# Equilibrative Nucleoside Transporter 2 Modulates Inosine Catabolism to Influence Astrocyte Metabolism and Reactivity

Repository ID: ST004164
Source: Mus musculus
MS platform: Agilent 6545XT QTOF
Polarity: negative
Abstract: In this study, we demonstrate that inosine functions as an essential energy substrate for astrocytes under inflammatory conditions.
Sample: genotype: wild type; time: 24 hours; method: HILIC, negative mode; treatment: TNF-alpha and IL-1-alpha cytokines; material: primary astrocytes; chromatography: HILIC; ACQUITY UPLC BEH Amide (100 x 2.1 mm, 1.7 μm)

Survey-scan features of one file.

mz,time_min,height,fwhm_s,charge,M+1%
335.9,10.47,3.7e2,5,-,-
467.1,10.52,3.6e2,13,-,-
232.9,10.57,2.6e3,235,-,-
120.0,10.58,4.3e2,11,-,-
208.0,10.59,4.0e2,13,-,-
456.1,10.59,3.9e2,6,-,-
234.9,10.62,4.6e2,61,-,-
120.0,10.63,4.1e2,3,-,-
237.6,10.64,3.9e2,10,-,-
463.1,10.67,4.5e2,11,-,-
197.0,10.68,1.9e3,34,-,-
456.1,10.69,4.6e2,5,-,-
233.0,10.71,3.9e2,72,-,-
463.0,10.73,4.5e2,6,-,-
79.0,10.75,9.2e2,19,-,-
120.0,10.76,5.4e2,7,-,-
467.0,10.77,3.8e2,8,-,-
463.0,10.82,6.6e2,3,-,-
120.0,10.83,4.9e2,7,-,-
121.0,10.86,2.1e3,109,-,-
463.0,10.88,4.1e2,3,-,-
120.0,10.90,4.6e2,8,-,-
550.4,10.91,4.6e2,15,-,-
463.0,10.95,5.3e2,6,-,-
281.1,10.96,3.7e2,5,-,-
489.1,10.97,4.0e2,8,-,-
97.0,10.99,3.8e2,3,-,-
79.0,11.01,8.1e2,4,-,-
120.0,11.02,4.8e2,5,-,-
463.0,11.03,5.0e2,2,-,-
120.0,11.05,6.7e2,8,-,-
79.0,11.06,9.1e2,8,-,-
456.1,11.06,3.8e2,15,-,-
463.0,11.07,4.1e2,2,-,-
62.0,11.11,4.3e2,7,-,-
66.0,11.11,4.3e2,104,-,-
469.4,11.12,3.8e2,6,-,-
455.8,11.17,4.0e2,37,-,-
462.7,11.19,3.6e2,3,-,-
463.1,11.20,5.4e2,8,-,-
79.0,11.21,9.1e2,10,-,-
477.4,11.22,4.1e2,12,-,-
467.3,11.22,3.7e2,14,-,-
550.1,11.22,3.7e2,3,-,-
396.9,11.23,5.9e2,66,-,-
79.0,11.24,8.4e2,5,-,-
462.7,11.24,5.5e2,27,-,-
463.1,11.27,5.9e2,6,-,-
120.0,11.27,4.5e2,8,-,-
468.7,11.30,5.4e2,43,-,-
292.9,11.31,8.6e2,156,-,-
471.2,11.33,3.8e2,15,-,-
237.6,11.33,3.7e2,16,-,-
434.1,11.33,3.7e2,10,-,-
335.9,11.34,4.9e2,26,-,-
337.9,11.34,4.6e2,27,-,-
312.0,11.34,4.4e2,7,-,-
265.1,11.35,9.3e2,245,-,-
466.9,11.35,6.0e2,53,-,-
466.8,11.35,5.3e2,30,-,-
282.7,11.36,4.1e2,8,-,-
360.9,11.37,4.7e2,41,-,-
338.9,11.37,3.6e2,11,-,-
175.0,11.38,7.5e2,246,-,-
347.1,11.38,4.3e2,35,-,-
353.0,11.38,4.1e2,7,-,-
336.9,11.39,2.1e3,25,-,-
550.4,11.39,4.6e2,47,-,-
382.1,11.39,4.3e2,31,-,-
396.9,11.40,8.0e2,13,-,-
79.0,11.40,8.0e2,5,-,-
272.1,11.40,4.7e2,69,-,-
623.4,11.40,3.7e2,4,-,-
489.7,11.41,6.2e2,63,-,-
163.1,11.42,4.3e2,37,-,-
373.1,11.42,3.9e2,36,-,-
467.1,11.42,6.8e2,11,-,-
516.6,11.42,4.2e2,26,-,-
347.1,11.43,3.8e2,3,-,-
426.1,11.44,7.0e2,49,-,-
544.8,11.44,5.2e2,52,-,-
164.0,11.45,1.7e3,73,-,-
489.1,11.45,5.0e2,73,-,-
372.1,11.45,4.9e2,76,-,-
120.0,11.46,5.9e2,7,-,-
462.6,11.46,5.2e2,19,-,-
462.9,11.46,4.9e2,9,-,-
463.4,11.46,4.5e2,46,-,-
281.5,11.46,4.4e2,74,-,-
258.9,11.47,7.1e2,145,-,-
381.7,11.47,4.4e2,35,-,-
344.0,11.47,5.3e2,147,-,-
434.1,11.47,4.1e2,15,-,-
281.1,11.47,4.1e2,50,-,-
301.0,11.48,4.7e2,20,-,-
233.0,11.49,4.7e2,48,-,-
550.1,11.50,4.6e2,24,-,-
490.1,11.50,4.0e2,27,-,-
617.1,11.51,5.6e2,53,-,-
347.1,11.51,4.0e2,4,-,-
